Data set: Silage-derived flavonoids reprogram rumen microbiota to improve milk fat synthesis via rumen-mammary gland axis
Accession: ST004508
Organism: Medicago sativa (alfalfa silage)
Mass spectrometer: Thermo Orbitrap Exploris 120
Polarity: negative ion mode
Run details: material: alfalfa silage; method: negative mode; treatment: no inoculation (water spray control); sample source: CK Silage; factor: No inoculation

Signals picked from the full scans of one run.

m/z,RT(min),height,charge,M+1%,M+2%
704.1747,2.92,1.1e6,2,116,-
556.1888,2.92,1.0e6,-,-,-
527.1532,2.93,5.9e6,1,34,59
425.0989,2.93,5.3e6,1,24,33
567.1336,2.93,5.2e6,1,25,-
213.1120,2.93,2.9e6,-,-,-
241.1069,2.93,2.6e6,-,-,-
1033.7076,2.93,2.6e6,2,186,-
667.1485,2.93,1.4e6,-,-,-
505.1812,2.93,1.1e6,-,-,-
555.2791,2.93,9.9e5,-,-,-
343.1168,2.93,4.8e6,1,25,-
325.1063,2.93,2.1e6,-,-,-
479.1536,2.93,1.3e6,-,-,-
779.2508,2.93,1.1e6,-,-,-
218.0811,2.93,1.0e6,-,-,-
337.0913,2.94,6.6e6,1,15,-
313.1066,2.94,5.5e6,-,-,-
307.0842,2.94,5.2e6,-,-,-
679.2118,2.94,4.7e6,1,45,-
137.0129,2.94,2.6e6,-,-,-
688.1620,2.94,2.2e6,2,75,-
707.1798,2.94,1.8e6,1,36,-
607.1648,2.94,1.3e6,-,-,-
739.2567,2.94,1.2e6,-,-,-
1018.2010,2.94,3.0e6,2,113,-
245.0981,2.94,2.9e6,-,-,-
386.1800,2.94,1.4e6,-,-,-
380.1919,2.94,1.2e6,-,-,-
301.1068,2.94,1.0e6,-,-,-
665.1973,2.94,9.5e5,-,-,-
696.1586,2.95,4.9e6,2,67,-
626.2212,2.95,4.4e6,1,38,-
377.1587,2.95,3.4e6,-,-,-
615.2072,2.95,3.3e6,1,41,-
371.2169,2.95,3.2e6,-,-,-
601.2278,2.95,2.8e6,1,37,-
378.1583,2.95,1.9e6,1,25,-
359.1114,2.95,1.8e6,-,-,-
403.1007,2.95,1.8e6,-,-,-
